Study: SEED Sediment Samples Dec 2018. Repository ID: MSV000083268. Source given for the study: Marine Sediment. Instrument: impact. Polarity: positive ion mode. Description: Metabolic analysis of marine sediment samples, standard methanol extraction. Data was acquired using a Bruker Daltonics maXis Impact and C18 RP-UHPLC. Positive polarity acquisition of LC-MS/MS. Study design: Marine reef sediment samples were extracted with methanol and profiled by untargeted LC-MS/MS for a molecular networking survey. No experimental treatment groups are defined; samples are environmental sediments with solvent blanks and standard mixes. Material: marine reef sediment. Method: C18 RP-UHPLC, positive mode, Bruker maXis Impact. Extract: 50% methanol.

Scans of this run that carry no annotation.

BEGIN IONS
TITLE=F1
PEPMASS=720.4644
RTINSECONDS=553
158.9618 2
174.9520 5
200.9522 3
216.9229 2
226.9511 4
227.2020 6
242.8492 2
242.9374 3
252.8798 2
307.2688 1
310.9277 5
320.8600 3
336.9316 2
378.9153 3
686.4522 2
700.1066 2
718.7822 32
720.4638 100
END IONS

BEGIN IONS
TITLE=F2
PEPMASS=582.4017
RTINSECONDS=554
90.9754 2
184.8882 7
242.8450 3
252.8788 4
378.8237 2
414.7802 2
582.4020 100
END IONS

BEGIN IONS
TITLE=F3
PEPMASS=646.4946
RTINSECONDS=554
158.9635 10
200.9510 13
226.9536 8
320.8647 10
346.7917 9
626.7279 11
642.9318 24
643.4384 46
643.4763 46
643.9310 10
644.0083 9
644.4788 29
646.4944 100
END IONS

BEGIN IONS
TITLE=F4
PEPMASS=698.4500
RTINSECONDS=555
158.9649 2
200.9527 1
216.9199 1
226.8784 1
226.9515 9
227.2018 4
294.9337 1
307.2625 1
310.9326 1
362.9214 1
664.9366 1
674.7545 2
675.0872 1
675.4284 1
698.4496 100
END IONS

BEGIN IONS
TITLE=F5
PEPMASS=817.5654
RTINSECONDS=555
158.9647 4
200.9502 8
201.9596 3
216.9231 8
226.9526 10
274.8762 3
342.8755 3
352.9180 4
420.8929 3
427.2903 2
748.4572 2
752.4948 2
786.5348 2
815.5278 4
817.5660 100
END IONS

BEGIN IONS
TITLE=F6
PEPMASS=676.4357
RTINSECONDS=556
64.9762 1
158.9656 1
184.8878 1
200.9522 11
226.9532 2
227.2015 3
336.9301 4
337.9325 1
404.9129 1
656.4092 1
656.7648 1
657.0764 1
674.7568 9
676.4369 100
END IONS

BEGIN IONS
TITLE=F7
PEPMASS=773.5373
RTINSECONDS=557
90.9756 1
158.9637 1
200.9505 1
216.9307 1
226.9520 5
232.9094 1
294.9395 1
336.9231 1
362.8504 1
362.9275 1
718.7872 1
748.4650 1
773.5397 100
END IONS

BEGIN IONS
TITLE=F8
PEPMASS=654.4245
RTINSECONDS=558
158.9641 1
200.9519 1
226.9530 1
227.2000 2
654.4237 100
END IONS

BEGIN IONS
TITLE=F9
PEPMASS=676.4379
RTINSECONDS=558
200.9518 66
226.9500 7
227.1963 3
268.9398 5
280.8956 3
336.9251 16
404.9177 2
656.0795 3
656.4114 5
656.7519 4
674.4238 3
674.7604 24
676.4365 100
END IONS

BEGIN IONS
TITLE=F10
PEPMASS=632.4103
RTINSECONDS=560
158.9626 1
226.9516 2
227.2010 2
632.4106 100
END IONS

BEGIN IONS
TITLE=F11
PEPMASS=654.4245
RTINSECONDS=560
158.9646 6
200.9514 3
216.9172 3
226.9518 9
227.2028 5
242.9395 2
280.8935 2
320.8612 2
612.3938 3
630.7284 2
651.4143 2
654.4240 100
END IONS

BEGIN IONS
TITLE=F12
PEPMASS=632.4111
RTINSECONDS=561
90.9748 1
158.9635 2
200.9496 1
226.8784 1
226.9524 4
227.2020 3
228.2053 1
294.8647 1
362.8561 1
532.3138 1
612.0602 1
612.3880 1
630.7299 1
632.4115 100
END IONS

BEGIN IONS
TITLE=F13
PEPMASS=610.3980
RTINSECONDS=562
200.9522 3
227.2007 2
610.3979 100
END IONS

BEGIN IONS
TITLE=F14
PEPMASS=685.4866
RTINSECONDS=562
80.9453 1
90.9755 1
158.9626 2
200.9460 1
216.9224 5
218.9203 1
223.0641 1
226.9503 4
355.0663 2
660.0790 1
660.4165 2
660.7635 1
682.4410 1
683.4475 1
683.9467 1
685.4872 100
END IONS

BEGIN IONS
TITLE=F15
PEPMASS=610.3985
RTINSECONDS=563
200.9521 6
227.2004 2
336.9247 1
610.3979 100
END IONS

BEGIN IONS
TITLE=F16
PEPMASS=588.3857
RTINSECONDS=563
200.9535 1
227.2011 2
568.3672 1
588.3848 100
END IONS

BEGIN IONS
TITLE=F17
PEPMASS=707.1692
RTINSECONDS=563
90.9772 3
158.9643 3
200.9524 20
226.9519 10
232.9156 4
242.9427 3
252.8734 2
336.9308 4
368.8842 2
436.8736 2
588.3809 3
588.8897 4
676.4364 3
704.4531 4
707.1702 100
END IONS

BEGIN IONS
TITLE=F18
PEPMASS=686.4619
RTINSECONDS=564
90.9786 13
158.9633 20
200.9515 23
218.9210 11
226.9505 27
280.8993 9
588.3855 79
588.8862 38
589.4011 10
654.4212 20
654.9237 11
655.4274 9
686.4613 100
END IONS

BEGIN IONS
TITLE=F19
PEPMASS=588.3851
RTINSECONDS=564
227.2016 2
588.3851 100
END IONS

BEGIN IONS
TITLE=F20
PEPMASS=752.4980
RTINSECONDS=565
158.9637 1
200.9538 1
206.8941 1
216.9232 2
226.9519 3
307.2619 2
308.2712 1
321.2418 1
410.8628 1
420.8845 1
463.2495 1
588.8901 1
603.3716 16
603.8777 12
604.3758 6
604.8770 2
750.4895 1
752.4969 100
END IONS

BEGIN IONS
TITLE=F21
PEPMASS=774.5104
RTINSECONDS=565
90.9774 2
158.9636 5
200.9523 9
216.9245 2
226.9515 14
232.9100 2
336.9257 3
362.9252 5
378.9106 2
436.8721 3
566.3725 2
625.3871 9
625.8867 7
626.3897 4
755.1424 2
772.0286 2
772.5116 2
774.5099 100
END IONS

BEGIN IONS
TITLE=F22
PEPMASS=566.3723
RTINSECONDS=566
158.9641 1
226.9520 1
227.2016 1
566.3716 100
END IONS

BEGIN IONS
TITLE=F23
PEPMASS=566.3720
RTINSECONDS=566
158.9643 1
226.9516 1
227.2012 1
566.3716 100
END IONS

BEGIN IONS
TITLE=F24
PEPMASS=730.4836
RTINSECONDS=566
90.9777 1
158.9634 2
200.9529 2
226.9527 2
252.8730 1
307.2665 1
320.8625 2
321.2372 1
388.8496 1
566.3649 1
581.3600 18
581.8604 12
582.3628 5
582.8657 2
583.3664 1
727.4699 1
728.4901 1
730.4835 100
END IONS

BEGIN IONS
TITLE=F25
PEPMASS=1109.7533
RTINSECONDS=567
158.9655 1
200.9517 2
226.9512 5
227.2012 2
228.2019 1
336.9314 1
430.9131 1
436.8701 1
566.8860 1
1109.7550 100
END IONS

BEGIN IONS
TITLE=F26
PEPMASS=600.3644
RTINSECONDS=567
90.9767 6
158.9630 7
184.8890 5
190.9205 6
200.9521 52
216.9241 5
226.9515 14
258.9136 5
326.8929 4
566.3733 100
566.8699 84
567.3776 22
567.8691 6
597.3121 3
597.4331 93
598.4370 55
END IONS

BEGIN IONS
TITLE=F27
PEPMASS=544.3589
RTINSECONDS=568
227.1995 1
544.3581 100
END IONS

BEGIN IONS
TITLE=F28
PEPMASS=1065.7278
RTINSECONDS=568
226.9511 1
227.2007 1
1065.7278 100
END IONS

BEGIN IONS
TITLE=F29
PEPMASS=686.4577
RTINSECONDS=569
90.9751 1
158.9631 1
200.9523 1
208.8879 1
216.9234 1
226.9525 2
307.2604 1
321.2426 2
344.8618 1
537.3323 21
537.8342 12
538.3391 4
538.8283 1
686.4566 100
END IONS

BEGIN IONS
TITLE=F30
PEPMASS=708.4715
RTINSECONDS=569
158.9596 2
200.9513 11
226.9530 4
310.9255 3
336.9272 3
378.9160 2
409.2958 2
453.3195 2
454.3253 2
497.3414 3
498.3491 2
541.3719 2
559.3441 6
559.8408 2
560.3515 2
705.4893 1
706.4570 2
708.4716 100
END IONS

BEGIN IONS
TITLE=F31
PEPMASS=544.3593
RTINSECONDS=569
64.9772 1
80.9484 1
90.9779 1
158.9618 1
174.9534 1
184.8904 1
200.9532 3
201.9552 1
216.9214 2
226.8767 2
226.9518 1
227.1995 1
252.8740 1
285.2990 1
294.8685 1
320.8667 1
541.5418 1
544.3588 100
END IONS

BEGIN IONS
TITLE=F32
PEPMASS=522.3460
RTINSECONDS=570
184.8877 1
227.1983 1
252.8755 1
522.3458 100
END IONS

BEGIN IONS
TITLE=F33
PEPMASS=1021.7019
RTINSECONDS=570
1021.7024 100
END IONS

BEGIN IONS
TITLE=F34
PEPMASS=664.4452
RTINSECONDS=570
90.9746 2
158.9633 4
184.8884 3
200.9521 12
216.9206 2
226.9505 8
252.8799 2
311.2922 5
326.9017 3
336.9272 3
346.7820 3
495.2652 2
497.3203 2
515.3180 13
515.8205 9
516.3287 2
662.4258 2
664.4445 100
END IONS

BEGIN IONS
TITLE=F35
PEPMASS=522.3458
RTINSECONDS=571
80.9489 2
158.9644 3
184.8885 5
226.9526 1
227.1999 1
252.8755 6
253.8757 1
320.8626 1
519.3581 1
522.3450 100
END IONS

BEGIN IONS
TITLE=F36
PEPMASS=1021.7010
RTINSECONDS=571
226.9526 1
227.1998 1
1021.7004 100
END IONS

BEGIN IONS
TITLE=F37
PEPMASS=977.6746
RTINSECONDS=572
977.6751 100
END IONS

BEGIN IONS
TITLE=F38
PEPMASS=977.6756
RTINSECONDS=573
977.6752 100
END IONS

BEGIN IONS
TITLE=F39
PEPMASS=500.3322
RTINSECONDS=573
90.9760 22
158.9644 61
182.8949 4
184.8889 19
185.8873 3
226.9518 41
252.8749 14
500.3329 100
END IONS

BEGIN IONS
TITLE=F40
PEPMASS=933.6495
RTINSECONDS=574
933.6497 100
END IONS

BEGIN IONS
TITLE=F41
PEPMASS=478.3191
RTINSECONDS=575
80.9473 18
90.9763 22
216.9211 20
226.9541 20
478.3153 100
END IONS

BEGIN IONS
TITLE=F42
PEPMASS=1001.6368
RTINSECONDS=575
158.9636 4
226.9525 9
933.6488 100
934.6500 54
935.6553 15
936.6475 3
997.7143 13
998.7190 19
999.7158 7
1001.6422 5
END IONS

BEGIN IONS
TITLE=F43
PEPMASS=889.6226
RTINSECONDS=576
889.6234 100
END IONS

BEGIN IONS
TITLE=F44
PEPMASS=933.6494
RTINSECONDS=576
158.9634 1
226.9522 2
228.2042 1
362.9330 1
456.8405 1
933.6498 100
END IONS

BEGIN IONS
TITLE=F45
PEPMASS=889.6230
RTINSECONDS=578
889.6234 100
END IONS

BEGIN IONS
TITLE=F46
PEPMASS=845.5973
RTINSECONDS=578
845.5966 100
END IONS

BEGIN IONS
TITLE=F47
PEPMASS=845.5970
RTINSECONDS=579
845.5974 100
845.9861 1
END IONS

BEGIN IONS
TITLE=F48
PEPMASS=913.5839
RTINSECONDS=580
226.9509 4
845.5969 100
846.6003 52
847.6005 13
909.6676 4
910.6683 5
913.5952 5
END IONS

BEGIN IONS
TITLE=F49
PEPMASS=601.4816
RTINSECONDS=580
90.9783 16
158.9639 53
174.9492 6
190.9229 11
192.9224 6
200.9519 100
216.9224 9
226.9520 38
284.8152 7
321.2349 10
326.9008 10
336.9247 10
559.3009 12
601.4807 18
END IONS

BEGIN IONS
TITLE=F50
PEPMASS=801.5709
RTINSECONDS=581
801.5717 100
801.9501 1
END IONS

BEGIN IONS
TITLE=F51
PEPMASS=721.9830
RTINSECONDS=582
158.9631 23
174.9520 31
200.9518 46
216.9243 31
226.9508 68
242.9382 15
252.8790 27
294.9398 10
310.8332 9
310.9286 28
320.8596 14
336.9221 10
378.8277 11
446.8995 13
587.5591 19
718.7768 27
719.1073 11
721.9847 100
END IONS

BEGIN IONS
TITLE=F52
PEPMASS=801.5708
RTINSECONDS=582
801.5708 100
END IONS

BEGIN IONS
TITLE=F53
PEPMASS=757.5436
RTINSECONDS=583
216.9224 1
226.9525 1
757.5445 100
END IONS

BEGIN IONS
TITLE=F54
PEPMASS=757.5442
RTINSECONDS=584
757.5447 100
757.9124 1
END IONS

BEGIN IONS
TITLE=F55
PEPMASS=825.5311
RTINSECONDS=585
158.9619 3
200.9524 3
216.9224 5
226.9516 9
352.9013 3
757.5439 100
758.5475 46
759.5536 13
END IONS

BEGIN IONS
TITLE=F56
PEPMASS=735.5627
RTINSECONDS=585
90.9749 2
158.9636 4
200.9522 10
216.9212 3
226.9506 14
227.2000 100
228.2041 15
336.9247 4
394.8847 3
699.9703 2
733.5519 2
END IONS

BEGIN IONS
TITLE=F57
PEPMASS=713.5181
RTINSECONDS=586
713.5175 100
END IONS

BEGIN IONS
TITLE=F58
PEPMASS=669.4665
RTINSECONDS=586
90.9744 1
158.9639 6
200.9534 17
216.9225 2
226.9506 16
310.9315 2
311.2949 4
326.8972 3
336.9305 2
362.9343 1
633.9319 2
645.7521 2
666.4460 1
666.6354 2
666.7690 1
667.4023 2
669.4644 100
END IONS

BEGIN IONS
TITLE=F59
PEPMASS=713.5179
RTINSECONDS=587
713.5176 100
END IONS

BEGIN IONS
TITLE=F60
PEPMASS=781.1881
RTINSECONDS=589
158.9636 5
174.9537 2
200.9530 5
216.9224 4
218.9196 1
226.9494 8
242.9366 3
252.8765 1
310.9286 4
320.8636 2
336.9281 2
378.9152 2
410.8791 1
438.8717 1
446.8962 1
514.8878 1
713.5247 2
781.1888 100
END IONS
